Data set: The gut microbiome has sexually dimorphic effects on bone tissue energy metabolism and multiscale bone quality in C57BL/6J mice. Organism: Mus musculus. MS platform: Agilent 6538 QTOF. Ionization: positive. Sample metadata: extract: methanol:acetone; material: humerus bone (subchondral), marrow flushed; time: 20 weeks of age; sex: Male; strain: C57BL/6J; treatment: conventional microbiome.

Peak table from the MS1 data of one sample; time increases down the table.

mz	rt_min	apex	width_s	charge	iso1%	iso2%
126.965	12.26	2.4e3	12	-	-	-
221.874	12.26	1.1e3	19	-	-	-
217.097	12.28	3.6e3	14	-	-	-
555.101	12.28	1.8e3	5	-	-	-
114.088	12.28	1.4e3	15	-	-	-
100.939	12.31	1.1e3	19	-	-	-
124.148	12.35	2.3e3	22	-	-	-
105.940	12.40	1.6e3	19	-	-	-
102.053	12.40	1.4e3	10	-	-	-
108.961	12.42	3.2e3	11	-	-	-
563.903	12.44	2.0e3	8	-	-	-
437.190	12.44	1.2e3	27	-	-	-
1559.919	12.44	1.2e3	19	-	-	-
121.086	12.47	1.7e3	26	-	-	-
204.884	12.47	1.4e3	29	-	-	-
245.095	12.47	1.3e3	31	-	-	-
128.956	12.47	1.2e3	12	-	-	-
141.933	12.47	1.0e3	7	-	-	-
112.987	12.49	8.0e2	12	-	-	-
126.961	12.51	2.2e3	33	-	-	-
285.276	12.51	2.1e3	16	-	-	-
217.103	12.53	3.4e3	22	-	-	-
262.918	12.53	1.8e3	116	-	-	-
175.118	12.53	1.3e3	22	-	-	-
126.965	12.56	1.8e3	15	-	-	-
128.948	12.58	1.5e3	15	-	-	-
120.078	12.58	1.3e3	16	-	-	-
572.708	12.58	1.1e3	11	-	-	-
109.987	12.58	1.1e3	56	-	-	-
243.936	12.58	1.1e3	12	-	-	-
213.886	12.60	1.4e3	38	-	-	-
132.899	12.60	1.0e3	22	-	-	-
197.910	12.63	1.3e3	20	-	-	-
220.932	12.63	1.3e3	16	-	-	-
116.947	12.63	1.1e3	11	-	-	-
1521.944	12.63	9.0e2	22	-	-	-
106.062	12.65	1.0e3	10	-	-	-
137.106	12.67	2.8e3	18	-	-	-
1243.959	12.67	1.2e3	30	-	-	-
126.089	12.67	9.4e2	8	-	-	-
305.154	12.69	1.9e3	19	-	-	-
111.940	12.69	1.9e3	50	-	-	-
285.271	12.69	1.6e3	7	-	-	-
161.977	12.72	1.7e3	95	-	-	-
231.905	12.74	2.3e3	7	-	-	-
126.997	12.74	1.3e3	14	-	-	-
124.148	12.76	1.9e3	18	-	-	-
241.877	12.76	1.6e3	10	-	-	-
204.884	12.76	1.3e3	37	-	-	-
158.066	12.78	9.4e2	15	-	-	-
166.128	12.81	1.8e3	54	-	-	-
105.940	12.81	1.2e3	19	-	-	-
102.123	12.83	2.2e3	16	-	-	-
114.088	12.83	9.4e2	8	-	-	-
282.897	12.83	8.0e2	11	-	-	-
130.155	12.85	1.1e3	33	-	-	-
120.078	12.85	1.1e3	7	-	-	-
124.963	12.88	4.0e3	37	-	-	-
158.972	12.88	1.6e3	131	-	-	-
137.106	12.90	3.0e3	18	-	-	-
120.964	12.90	2.6e3	61	-	-	-
128.948	12.90	1.4e3	34	-	-	-
250.174	12.90	9.8e2	12	-	-	-
106.062	12.90	8.6e2	15	-	-	-
102.053	12.92	1.6e3	53	-	-	-
140.915	12.92	1.4e3	12	-	-	-
245.095	12.92	1.3e3	19	-	-	-
267.113	12.92	9.2e2	10	-	-	-
124.160	12.92	8.6e2	22	-	-	-
143.991	12.94	1.8e3	14	-	-	-
102.127	12.94	1.3e3	14	-	-	-
126.997	12.94	9.5e2	12	-	-	-
116.928	12.97	1.6e3	49	-	-	-
113.939	12.97	1.1e3	18	-	-	-
244.915	12.99	1.8e3	14	-	-	-
148.110	12.99	1.7e3	86	-	-	-
1521.954	12.99	9.8e2	8	-	-	-
305.148	13.01	1.8e3	12	-	-	-
221.874	13.01	1.4e3	11	-	-	-
241.877	13.03	1.2e3	8	-	-	-
172.089	13.03	1.0e3	12	-	-	-
437.183	13.08	1.3e3	44	-	-	-
126.089	13.08	1.3e3	34	-	-	-
369.345	13.08	8.0e2	14	-	-	-
244.910	13.10	1.7e3	14	-	-	-
212.140	13.10	1.6e3	56	-	-	-
262.129	13.10	9.9e2	11	-	-	-
102.007	13.10	8.1e2	26	-	-	-
285.271	13.12	1.6e3	12	-	-	-
220.927	13.12	1.5e3	12	-	-	-
295.188	13.12	1.2e3	14	-	-	-
134.940	13.12	9.2e2	16	-	-	-
425.210	13.12	8.7e2	11	-	-	-
289.119	13.15	1.3e3	14	-	-	-
143.995	13.17	2.5e3	10	-	-	-
120.078	13.17	1.4e3	16	-	-	-
112.987	13.17	7.5e2	10	-	-	-
214.910	13.19	3.2e3	11	-	-	-
121.086	13.19	1.3e3	23	-	-	-
226.901	13.19	1.2e3	40	-	-	-
